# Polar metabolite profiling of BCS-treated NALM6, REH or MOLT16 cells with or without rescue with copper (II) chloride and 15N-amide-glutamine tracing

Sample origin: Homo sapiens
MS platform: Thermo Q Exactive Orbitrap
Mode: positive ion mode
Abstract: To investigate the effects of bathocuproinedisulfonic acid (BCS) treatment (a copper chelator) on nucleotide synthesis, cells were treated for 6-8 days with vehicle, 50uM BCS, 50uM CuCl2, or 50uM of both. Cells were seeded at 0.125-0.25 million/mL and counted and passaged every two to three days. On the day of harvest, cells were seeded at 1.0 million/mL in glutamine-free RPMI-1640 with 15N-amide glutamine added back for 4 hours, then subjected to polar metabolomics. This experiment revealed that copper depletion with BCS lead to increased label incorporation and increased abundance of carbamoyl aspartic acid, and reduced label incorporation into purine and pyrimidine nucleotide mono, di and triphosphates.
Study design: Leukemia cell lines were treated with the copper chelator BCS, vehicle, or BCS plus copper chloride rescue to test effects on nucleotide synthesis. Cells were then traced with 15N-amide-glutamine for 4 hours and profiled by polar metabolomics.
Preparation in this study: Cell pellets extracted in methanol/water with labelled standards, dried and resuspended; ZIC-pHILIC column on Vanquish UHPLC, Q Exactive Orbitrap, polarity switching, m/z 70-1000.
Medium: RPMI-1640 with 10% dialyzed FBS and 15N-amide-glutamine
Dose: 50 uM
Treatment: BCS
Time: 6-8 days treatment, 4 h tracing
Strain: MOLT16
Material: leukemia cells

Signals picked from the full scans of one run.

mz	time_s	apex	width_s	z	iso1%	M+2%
130.134	60	5.9e4	8	-	-	-
201.099	61	1.2e5	44	-	-	-
275.124	61	1.1e5	57	-	-	-
99.067	61	9.4e4	36	-	-	-
461.206	61	8.7e4	77	-	-	-
173.140	61	6.9e4	30	-	-	-
193.145	66	8.3e4	36	-	-	-
350.156	66	7.8e4	14	-	-	-
200.165	66	7.3e4	23	-	-	-
72.081	66	7.1e4	15	-	-	-
147.055	66	6.5e4	14	-	-	-
163.148	66	5.6e4	20	-	-	-
187.119	67	8.9e4	47	-	-	-
233.151	67	8.2e4	32	-	-	-
161.165	67	7.2e4	11	-	-	-
86.073	67	7.2e4	14	-	-	-
185.140	67	6.7e4	15	-	-	-
156.102	67	5.5e4	11	-	-	-
252.109	69	1.2e5	48	-	-	-
159.088	69	9.4e4	26	-	-	-
233.103	69	8.8e4	30	-	-	-
150.086	69	8.7e4	39	-	-	-
271.094	69	8.6e4	14	-	-	-
252.145	69	8.4e4	23	-	-	-
257.114	69	8.3e4	8	-	-	-
251.113	69	7.7e4	24	-	-	-
105.066	69	7.7e4	23	-	-	-
157.061	69	7.6e4	44	-	-	-
189.077	69	7.4e4	44	-	-	-
261.109	69	7.4e4	36	-	-	-
90.091	69	6.6e4	8	-	-	-
384.294	69	6.4e4	30	-	-	-
300.200	69	6.4e4	8	-	-	-
295.210	70	8.0e4	17	-	-	-
163.050	70	7.8e4	18	-	-	-
192.139	70	6.2e4	32	-	-	-
93.022	70	5.9e4	12	-	-	-
283.078	72	7.7e4	27	-	-	-
138.078	73	1.2e5	8	-	-	-
139.123	73	1.1e5	66	-	-	-
127.062	73	1.0e5	63	-	-	-
192.114	73	9.8e4	32	-	-	-
146.071	73	9.5e4	14	-	-	-
260.125	73	8.9e4	20	-	-	-
253.140	73	8.0e4	18	-	-	-
113.964	73	6.2e4	14	-	-	-
447.346	75	6.2e4	6	-	-	-
149.060	75	6.1e4	8	-	-	-
445.977	75	5.5e4	7	-	-	-
124.083	76	5.5e5	33	-	-	-
98.075	76	7.6e4	17	-	-	-
237.098	78	8.9e4	17	-	-	-
197.140	78	8.6e4	54	-	-	-
242.175	78	7.0e4	17	-	-	-
315.174	78	6.7e4	27	-	-	-
208.156	79	8.9e4	15	-	-	-
205.086	79	8.5e4	68	-	-	-
79.029	79	6.5e4	26	-	-	-
219.124	81	1.6e5	11	-	-	-
217.108	81	1.4e5	8	-	-	-
209.140	81	1.2e5	33	-	-	-
170.129	81	1.2e5	33	-	-	-
228.124	81	1.1e5	26	-	-	-
261.145	81	1.1e5	20	-	-	-
150.078	81	1.0e5	27	-	-	-
168.088	81	1.0e5	41	-	-	-
237.134	81	1.0e5	20	-	-	-
273.145	81	9.8e4	17	-	-	-
162.078	81	9.2e4	27	-	-	-
169.097	81	9.2e4	18	-	-	-
231.099	81	9.1e4	27	-	-	-
147.077	81	8.9e4	20	-	-	-
300.155	81	8.7e4	9	-	-	-
230.140	81	8.5e4	15	-	-	-
160.087	81	8.3e4	30	-	-	-
502.244	81	8.0e4	68	-	-	-
227.104	81	7.9e4	15	-	-	-
254.124	81	7.7e4	11	-	-	-
270.146	81	7.5e4	11	-	-	-
256.130	81	7.5e4	17	-	-	-
462.361	81	7.5e4	41	-	-	-
198.135	81	6.3e4	8	-	-	-
182.191	82	4.9e5	51	1	18	-
211.083	82	1.2e5	18	-	-	-
254.107	82	9.1e4	59	-	-	-
111.075	82	8.8e4	33	-	-	-
82.065	82	8.3e4	7	-	-	-
300.201	82	7.8e4	21	-	-	-
155.101	82	7.8e4	20	-	-	-
130.123	82	7.1e4	24	-	-	-
124.097	82	6.0e4	9	-	-	-
518.257	84	1.0e5	66	-	-	-
113.082	84	7.5e4	9	-	-	-
137.108	84	7.2e4	44	-	-	-
129.077	84	6.3e4	24	-	-	-
146.981	85	7.7e4	11	-	-	-
91.050	85	7.5e4	11	-	-	-
438.220	85	6.8e4	23	-	-	-
708.507	85	6.5e4	29	-	-	-
140.046	85	6.0e4	14	-	-	-
